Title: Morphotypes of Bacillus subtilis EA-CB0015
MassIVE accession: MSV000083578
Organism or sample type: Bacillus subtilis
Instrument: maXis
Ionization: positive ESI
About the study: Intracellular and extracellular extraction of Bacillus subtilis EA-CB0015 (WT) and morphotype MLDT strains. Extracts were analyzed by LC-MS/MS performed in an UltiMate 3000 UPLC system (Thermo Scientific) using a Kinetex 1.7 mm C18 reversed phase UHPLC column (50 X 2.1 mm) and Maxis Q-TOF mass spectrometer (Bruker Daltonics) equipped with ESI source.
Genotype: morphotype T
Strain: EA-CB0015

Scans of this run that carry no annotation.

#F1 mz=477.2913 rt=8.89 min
high (> 40 %) at m/z 253.043 / 309.105.
mid (10–40 %) at m/z 254.045 / 310.108 / 365.160.
low (≤ 10 %) at m/z 121.104 / 123.039 / 147.123 / 161.134 / 177.004 / 179.181 / 189.167 / 271.063 / 294.061 / 321.185 / 366.179 / 383.170.

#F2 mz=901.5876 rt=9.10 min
high (> 40 %) at m/z 901.589.
low (≤ 10 %) at m/z 195.004 / 299.257 / 300.261 / 313.274 / 314.272 / 537.482 / 538.490 / 539.500 / 631.328 / 632.332 / 645.344 / 646.352 / 647.358 / 659.360 / 660.362 / 673.380 / 731.484.

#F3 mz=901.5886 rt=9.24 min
high (> 40 %) at m/z 195.004 / 901.590.
mid (10–40 %) at m/z 537.481 / 731.492.
low (≤ 10 %) at m/z 196.006 / 198.975 / 538.486 / 645.347 / 732.491 / 753.473.

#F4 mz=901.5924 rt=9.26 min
high (> 40 %) at m/z 195.003.
mid (10–40 %) at m/z 731.481 / 901.591.
low (≤ 10 %) at m/z 198.976 / 537.488 / 538.489 / 560.473 / 645.343 / 732.481 / 753.459.

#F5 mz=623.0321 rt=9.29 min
high (> 40 %) at m/z 477.987 / 540.005 / 623.032.
mid (10–40 %) at m/z 331.953 / 393.969 / 413.975 / 415.971 / 455.986 / 475.992 / 541.009 / 558.018.
low (≤ 10 %) at m/z 287.947 / 333.947 / 351.958 / 353.954 / 373.964 / 457.978 / 478.989.

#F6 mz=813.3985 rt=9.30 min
high (> 40 %) at m/z 133.101 / 153.093 / 295.172 / 303.179.
mid (10–40 %) at m/z 134.106 / 147.081 / 197.031 / 209.029 / 263.113 / 296.172 / 304.182 / 311.161 / 313.147 / 313.180 / 437.251 / 740.366 / 753.462.
low (≤ 10 %) at m/z 185.100.

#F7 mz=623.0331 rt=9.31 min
high (> 40 %) at m/z 477.990 / 540.006 / 623.032.
mid (10–40 %) at m/z 331.950 / 393.970 / 413.974 / 415.969 / 455.984 / 475.992 / 541.006 / 558.015.
low (≤ 10 %) at m/z 287.947 / 289.944 / 329.958 / 333.954 / 351.958 / 353.957 / 559.017.

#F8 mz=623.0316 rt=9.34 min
high (> 40 %) at m/z 477.989 / 540.005 / 623.033.
mid (10–40 %) at m/z 331.953 / 351.956 / 393.970 / 413.974 / 415.972 / 455.986 / 475.994 / 541.009 / 558.016.
low (≤ 10 %) at m/z 287.944 / 289.940 / 291.938 / 333.948 / 353.956 / 457.983.

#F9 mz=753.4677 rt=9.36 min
high (> 40 %) at m/z 198.975 / 753.467.
mid (10–40 %) at m/z 216.986 / 313.273 / 537.484 / 538.485 / 579.537.
low (≤ 10 %) at m/z 95.091 / 109.104 / 239.238 / 299.256 / 300.261 / 341.305 / 475.249 / 551.495 / 565.522 / 566.518 / 580.542.

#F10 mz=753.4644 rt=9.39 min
high (> 40 %) at m/z 198.975 / 537.488 / 753.466.
mid (10–40 %) at m/z 95.089 / 216.988 / 239.240 / 299.259 / 538.491 / 565.522 / 566.522.
low (≤ 10 %) at m/z 123.121 / 165.164 / 268.168 / 313.276 / 314.284 / 511.237 / 537.421 / 579.542.

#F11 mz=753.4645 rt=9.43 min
high (> 40 %) at m/z 198.974 / 753.472.
mid (10–40 %) at m/z 216.984 / 537.489 / 538.486.
low (≤ 10 %) at m/z 132.106 / 239.241 / 299.251 / 313.282 / 497.224 / 565.513 / 566.517 / 579.536 / 580.534.

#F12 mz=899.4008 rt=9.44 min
high (> 40 %) at m/z 195.003.
mid (10–40 %) at m/z 537.490 / 731.485.
low (≤ 10 %) at m/z 196.003 / 198.972 / 220.097 / 559.467 / 732.489.

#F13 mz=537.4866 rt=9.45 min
high (> 40 %) at m/z 282.275 / 537.486.
mid (10–40 %) at m/z 95.091 / 109.104 / 123.115 / 137.133 / 239.233 / 253.046 / 254.036 / 281.290 / 283.276 / 309.106 / 311.307 / 365.168 / 426.792.
low (≤ 10 %) at m/z 151.146 / 299.314 / 381.791.

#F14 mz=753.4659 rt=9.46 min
high (> 40 %) at m/z 198.975 / 537.484 / 753.466.
mid (10–40 %) at m/z 95.090 / 216.984 / 538.489 / 565.517 / 579.528.
low (≤ 10 %) at m/z 137.136 / 151.149 / 199.981 / 267.259 / 299.258 / 313.276 / 490.257 / 539.488 / 566.509 / 580.541.

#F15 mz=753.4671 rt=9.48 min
high (> 40 %) at m/z 198.976 / 537.487 / 753.464.
mid (10–40 %) at m/z 216.985 / 538.489 / 565.521 / 579.544.
low (≤ 10 %) at m/z 199.981 / 239.234 / 299.260 / 313.271 / 475.233 / 580.540 / 581.544 / 680.441.

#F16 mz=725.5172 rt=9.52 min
high (> 40 %) at m/z 551.500 / 725.518.
mid (10–40 %) at m/z 109.106 / 123.120 / 239.238 / 299.259 / 313.274 / 469.280 / 483.285 / 537.485 / 538.492 / 552.502.
low (≤ 10 %) at m/z 137.134 / 240.241 / 285.240 / 470.281 / 497.310 / 553.498.

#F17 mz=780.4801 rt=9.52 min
high (> 40 %) at m/z 780.479.
low (≤ 10 %) at m/z 198.975 / 216.986 / 261.170 / 344.138 / 400.203 / 401.207 / 434.188 / 456.263 / 462.193 / 480.193 / 490.250 / 512.324 / 518.253 / 551.500 / 565.520 / 725.524 / 726.541.

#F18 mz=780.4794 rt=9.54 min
high (> 40 %) at m/z 780.479.
low (≤ 10 %) at m/z 198.974 / 344.141 / 362.187 / 400.204 / 401.212 / 434.194 / 456.262 / 457.267 / 462.187 / 463.186 / 490.252 / 512.326 / 518.248 / 565.521 / 725.526 / 734.471 / 735.462.

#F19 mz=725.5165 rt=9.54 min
high (> 40 %) at m/z 537.486 / 551.503 / 725.510.
mid (10–40 %) at m/z 109.105 / 239.234 / 285.242 / 299.257 / 313.276 / 469.278 / 538.486 / 552.508 / 553.509.
low (≤ 10 %) at m/z 95.088 / 123.117 / 137.131 / 341.296 / 495.267 / 685.434.

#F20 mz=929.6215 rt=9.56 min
high (> 40 %) at m/z 929.619.
low (≤ 10 %) at m/z 195.005 / 198.977 / 299.258 / 300.268 / 327.280 / 341.306 / 342.314 / 565.511 / 566.517 / 645.347 / 646.348 / 659.359 / 660.360 / 673.389 / 687.391 / 688.399 / 759.520.

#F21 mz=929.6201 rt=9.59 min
high (> 40 %) at m/z 929.627.
mid (10–40 %) at m/z 195.004.
low (≤ 10 %) at m/z 125.085 / 196.009 / 197.008 / 301.254 / 341.085 / 368.000 / 381.179 / 537.490 / 551.498 / 552.497 / 613.477 / 645.357 / 659.371 / 759.526 / 767.469 / 781.492.

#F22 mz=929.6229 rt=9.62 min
high (> 40 %) at m/z 929.622.
low (≤ 10 %) at m/z 195.002 / 299.256 / 300.268 / 301.267 / 341.299 / 342.305 / 347.098 / 405.133 / 565.518 / 566.523 / 567.542 / 645.345 / 646.353 / 647.344 / 673.368 / 687.390 / 688.400.

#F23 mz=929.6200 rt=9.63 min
high (> 40 %) at m/z 929.621.
low (≤ 10 %) at m/z 195.003 / 299.257 / 300.260 / 313.265 / 341.302 / 342.308 / 365.098 / 565.523 / 566.523 / 567.524 / 645.261 / 645.346 / 646.353 / 647.357 / 673.385 / 687.396 / 688.399.

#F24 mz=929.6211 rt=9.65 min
high (> 40 %) at m/z 929.620.
mid (10–40 %) at m/z 195.003.
low (≤ 10 %) at m/z 127.041 / 145.052 / 299.256 / 300.261 / 341.306 / 342.309 / 365.108 / 565.511 / 566.524 / 631.324 / 632.328 / 645.339 / 646.338 / 687.406 / 688.404 / 701.413.

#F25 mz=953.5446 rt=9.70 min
high (> 40 %) at m/z 563.225 / 619.289 / 675.354.
mid (10–40 %) at m/z 163.113 / 415.174 / 416.177 / 564.230 / 565.229 / 620.286 / 711.288 / 731.418 / 732.417.
low (≤ 10 %) at m/z 149.064 / 205.120 / 471.243 / 621.299 / 676.367 / 677.356.

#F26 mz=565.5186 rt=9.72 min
high (> 40 %) at m/z 282.277 / 310.308.
mid (10–40 %) at m/z 281.296 / 283.279 / 299.309 / 309.320 / 311.313 / 327.332 / 565.518.
low (≤ 10 %) at m/z 115.075 / 137.137 / 163.112 / 191.111 / 219.100 / 222.106 / 237.110 / 275.164 / 284.283.

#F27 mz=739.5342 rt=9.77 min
high (> 40 %) at m/z 739.534.
mid (10–40 %) at m/z 299.255 / 483.286 / 497.309 / 551.502 / 565.521.
low (≤ 10 %) at m/z 95.090 / 127.043 / 203.053 / 209.192 / 239.237 / 243.233 / 313.270 / 484.292 / 498.327 / 552.505 / 566.521 / 569.367.

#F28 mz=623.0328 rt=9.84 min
high (> 40 %) at m/z 477.983 / 540.005 / 623.031.
mid (10–40 %) at m/z 331.953 / 393.969 / 413.980 / 415.971 / 455.985 / 475.997 / 541.011 / 558.015.
low (≤ 10 %) at m/z 149.096 / 201.164 / 291.938 / 329.955 / 351.956 / 457.980 / 478.990.

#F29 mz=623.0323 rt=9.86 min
high (> 40 %) at m/z 477.988 / 540.006 / 623.034.
mid (10–40 %) at m/z 331.956 / 351.960 / 393.971 / 413.976 / 415.978 / 455.986 / 475.991 / 558.013.
low (≤ 10 %) at m/z 125.993 / 269.934 / 287.948 / 289.939 / 395.959 / 478.997 / 541.006.

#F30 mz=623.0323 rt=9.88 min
high (> 40 %) at m/z 477.991 / 540.006 / 623.029.
mid (10–40 %) at m/z 331.949 / 351.962 / 373.960 / 393.967 / 413.977 / 415.974 / 455.990 / 457.990 / 475.992 / 541.006 / 558.016.
low (≤ 10 %) at m/z 227.988 / 248.978 / 289.946 / 395.966.
